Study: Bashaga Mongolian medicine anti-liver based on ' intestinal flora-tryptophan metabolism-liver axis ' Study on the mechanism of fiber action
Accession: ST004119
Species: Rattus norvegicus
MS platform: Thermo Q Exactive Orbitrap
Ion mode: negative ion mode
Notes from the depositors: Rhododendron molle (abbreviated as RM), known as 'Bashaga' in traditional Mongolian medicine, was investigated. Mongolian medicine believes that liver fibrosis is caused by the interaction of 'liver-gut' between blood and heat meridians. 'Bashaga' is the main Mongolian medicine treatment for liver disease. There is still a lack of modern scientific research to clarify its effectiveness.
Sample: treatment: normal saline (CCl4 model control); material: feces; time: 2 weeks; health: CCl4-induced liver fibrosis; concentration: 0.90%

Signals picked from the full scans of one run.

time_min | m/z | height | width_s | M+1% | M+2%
0.27 | 284.901 | 2.1e4 | 17 | - | -
0.31 | 185.889 | 3.2e4 | 46 | - | -
0.31 | 375.843 | 1.9e4 | 11 | - | -
0.31 | 118.942 | 1.8e4 | 37 | - | -
0.34 | 305.891 | 2.4e4 | 37 | - | -
0.34 | 138.906 | 1.9e4 | 41 | - | -
0.41 | 279.861 | 2.2e4 | 37 | - | -
0.45 | 125.872 | 4.0e5 | 43 | 4 | -
0.45 | 301.891 | 4.8e4 | 50 | - | -
0.45 | 206.824 | 4.2e4 | 50 | - | -
0.49 | 305.861 | 4.2e4 | 46 | - | -
0.49 | 220.873 | 2.4e4 | 35 | - | -
0.49 | 113.023 | 2.3e4 | 28 | - | -
0.49 | 199.886 | 1.9e4 | 13 | - | -
0.49 | 234.820 | 1.8e4 | 13 | - | -
0.56 | 307.844 | 2.0e4 | 43 | - | -
0.59 | 182.919 | 5.3e4 | 54 | - | -
0.59 | 312.739 | 1.9e4 | 39 | - | -
0.59 | 139.872 | 1.9e4 | 30 | - | -
0.59 | 160.867 | 1.9e4 | 46 | - | -
0.63 | 188.932 | 2.7e4 | 41 | - | -
0.63 | 186.855 | 2.3e4 | 22 | - | -
0.63 | 242.801 | 2.0e4 | 9 | - | -
0.63 | 453.786 | 1.9e4 | 17 | - | -
0.63 | 341.848 | 1.8e4 | 24 | - | -
0.67 | 308.864 | 2.9e4 | 24 | - | -
0.70 | 180.918 | 4.4e4 | 52 | - | -
0.70 | 116.923 | 4.1e4 | 30 | - | -
0.70 | 304.707 | 1.8e4 | 20 | - | -
0.74 | 267.848 | 2.2e4 | 22 | - | -
0.74 | 362.784 | 2.1e4 | 33 | - | -
0.74 | 257.819 | 2.0e4 | 24 | - | -
0.74 | 364.783 | 2.0e4 | 33 | - | -
0.74 | 145.880 | 1.7e4 | 17 | - | -
0.78 | 102.947 | 1.2e5 | 50 | - | -
0.78 | 144.942 | 3.5e4 | 52 | - | -
0.78 | 305.840 | 3.1e4 | 33 | - | -
0.78 | 252.846 | 2.8e4 | 11 | - | -
0.78 | 351.833 | 2.4e4 | 20 | - | -
0.81 | 263.889 | 2.0e4 | 17 | - | -
